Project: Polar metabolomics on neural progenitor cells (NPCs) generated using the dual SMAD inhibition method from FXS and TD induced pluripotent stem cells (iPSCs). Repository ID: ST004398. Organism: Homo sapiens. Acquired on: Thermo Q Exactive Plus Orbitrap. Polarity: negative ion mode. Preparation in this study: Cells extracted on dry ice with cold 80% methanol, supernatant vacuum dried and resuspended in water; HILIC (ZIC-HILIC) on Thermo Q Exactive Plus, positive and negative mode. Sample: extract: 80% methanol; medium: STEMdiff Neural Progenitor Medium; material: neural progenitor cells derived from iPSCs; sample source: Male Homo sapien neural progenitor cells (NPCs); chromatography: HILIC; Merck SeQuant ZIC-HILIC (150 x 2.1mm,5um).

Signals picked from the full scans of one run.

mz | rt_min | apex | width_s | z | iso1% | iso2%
362.172 | 2.05 | 3.0e5 | 8 | - | - | -
297.171 | 2.05 | 1.8e5 | 12 | 1 | 17 | -
672.470 | 2.05 | 1.5e5 | 20 | - | - | -
847.591 | 2.07 | 9.1e5 | 27 | 1 | 48 | -
117.020 | 2.07 | 7.0e5 | 6 | - | - | -
171.138 | 2.07 | 5.8e5 | 13 | - | - | -
427.234 | 2.07 | 4.3e5 | 10 | 1 | 26 | -
794.553 | 2.07 | 3.9e5 | 30 | 1 | 51 | -
327.181 | 2.07 | 3.4e5 | 9 | 1 | 19 | -
716.525 | 2.07 | 3.4e5 | 28 | - | - | -
699.497 | 2.07 | 3.3e5 | 21 | 1 | 48 | -
190.061 | 2.07 | 3.2e5 | 19 | - | - | -
207.088 | 2.07 | 2.5e5 | 19 | - | - | -
215.068 | 2.07 | 2.4e5 | 27 | - | - | -
199.081 | 2.07 | 2.1e5 | 9 | - | - | -
164.057 | 2.07 | 2.0e5 | 13 | - | - | -
153.066 | 2.07 | 1.8e5 | 29 | - | - | -
181.072 | 2.07 | 1.8e5 | 9 | - | - | -
524.300 | 2.07 | 1.6e5 | 13 | 1 | 27 | -
211.133 | 2.07 | 1.5e5 | 7 | - | - | -
522.284 | 2.08 | 2.3e5 | 11 | 1 | 26 | -
822.579 | 2.10 | 3.8e5 | 27 | - | - | -
700.530 | 2.10 | 3.6e5 | 35 | - | - | -
752.561 | 2.10 | 2.5e5 | 28 | - | - | -
253.145 | 2.10 | 4.1e5 | 9 | 1 | 25 | -
462.300 | 2.10 | 2.7e5 | 13 | - | - | -
617.475 | 2.10 | 2.0e5 | 23 | - | - | -
763.562 | 2.12 | 9.8e5 | 17 | 1 | 45 | -
673.482 | 2.12 | 4.0e5 | 27 | 1 | 39 | -
236.078 | 2.12 | 1.4e5 | 16 | - | - | -
365.139 | 2.12 | 3.2e5 | 13 | 1 | 28 | -
329.191 | 2.14 | 2.0e5 | 7 | 1 | 27 | -
480.311 | 2.14 | 1.8e5 | 14 | 1 | 32 | -
478.294 | 2.15 | 5.4e5 | 11 | 1 | 26 | -
616.472 | 2.15 | 5.3e5 | 17 | - | - | -
701.534 | 2.17 | 1.7e5 | 8 | - | - | -
805.445 | 2.17 | 1.6e5 | 8 | - | - | -
101.034 | 2.17 | 1.6e5 | 6 | - | - | -
436.284 | 2.17 | 2.0e5 | 11 | 1 | 22 | -
582.342 | 2.17 | 1.5e5 | 13 | 1 | 34 | -
744.552 | 2.19 | 2.9e5 | 37 | - | - | -
177.091 | 2.21 | 5.1e5 | 8 | - | - | -
556.326 | 2.21 | 2.2e5 | 11 | 1 | 30 | -
849.605 | 2.21 | 1.8e5 | 27 | - | - | -
761.418 | 2.21 | 1.6e5 | 7 | - | - | -
211.097 | 2.24 | 3.8e5 | 10 | - | - | -
178.072 | 2.24 | 3.4e5 | 14 | - | - | -
146.046 | 2.24 | 3.1e5 | 14 | - | - | -
174.041 | 2.24 | 2.5e5 | 16 | - | - | -
119.048 | 2.24 | 2.5e5 | 11 | - | - | -
215.068 | 2.24 | 2.4e5 | 16 | - | - | -
154.025 | 2.24 | 2.3e5 | 13 | - | - | -
182.056 | 2.24 | 2.2e5 | 13 | - | - | -
199.081 | 2.24 | 2.2e5 | 14 | - | - | -
207.052 | 2.24 | 2.1e5 | 14 | - | - | -
214.109 | 2.24 | 2.0e5 | 13 | - | - | -
131.060 | 2.24 | 2.0e5 | 11 | - | - | -
215.057 | 2.24 | 2.0e5 | 16 | - | - | -
188.082 | 2.24 | 1.9e5 | 13 | - | - | -
192.088 | 2.24 | 1.9e5 | 8 | - | - | -
170.071 | 2.24 | 1.9e5 | 10 | - | - | -
215.105 | 2.24 | 1.8e5 | 10 | - | - | -
176.093 | 2.24 | 1.8e5 | 11 | - | - | -
129.045 | 2.24 | 1.7e5 | 10 | - | - | -
174.086 | 2.24 | 1.7e5 | 8 | - | - | -
166.025 | 2.24 | 1.7e5 | 10 | - | - | -
190.081 | 2.24 | 1.6e5 | 8 | - | - | -
175.025 | 2.24 | 1.5e5 | 10 | - | - | -
219.052 | 2.24 | 1.5e5 | 7 | - | - | -
147.075 | 2.24 | 1.5e5 | 7 | - | - | -
76.003 | 2.26 | 1.2e6 | 6 | - | - | -
100.998 | 2.26 | 9.2e5 | 6 | - | - | -
117.020 | 2.26 | 9.2e5 | 13 | - | - | -
115.014 | 2.26 | 8.3e5 | 7 | - | - | -
76.987 | 2.26 | 7.3e5 | 6 | - | - | -
104.024 | 2.26 | 6.0e5 | 13 | - | - | -
213.113 | 2.26 | 5.0e5 | 7 | - | - | -
84.019 | 2.26 | 4.0e5 | 10 | - | - | -
129.029 | 2.26 | 2.8e5 | 7 | - | - | -
112.003 | 2.26 | 2.7e5 | 7 | - | - | -
127.014 | 2.26 | 2.4e5 | 14 | - | - | -
164.057 | 2.26 | 2.0e5 | 10 | - | - | -
72.008 | 2.26 | 2.0e5 | 21 | - | - | -
216.052 | 2.26 | 1.9e5 | 10 | - | - | -
195.052 | 2.26 | 1.9e5 | 13 | - | - | -
192.041 | 2.26 | 1.8e5 | 10 | - | - | -
148.014 | 2.26 | 1.6e5 | 7 | - | - | -
96.019 | 2.26 | 1.6e5 | 6 | - | - | -
167.107 | 2.29 | 2.4e5 | 7 | - | - | -
199.115 | 2.29 | 2.4e5 | 7 | - | - | -
806.594 | 2.29 | 1.5e5 | 6 | - | - | -
242.176 | 2.31 | 6.4e5 | 7 | 1 | 15 | -
107.049 | 2.31 | 2.8e5 | 26 | - | - | -
129.091 | 2.33 | 6.5e5 | 13 | - | - | -
873.671 | 2.33 | 1.7e5 | 34 | - | - | -
171.102 | 2.36 | 3.6e5 | 16 | - | - | -
122.054 | 2.36 | 1.8e5 | 13 | - | - | -
120.032 | 2.36 | 1.6e5 | 11 | - | - | -
175.098 | 2.36 | 1.6e5 | 11 | - | - | -
229.084 | 2.38 | 4.8e5 | 7 | - | - | -
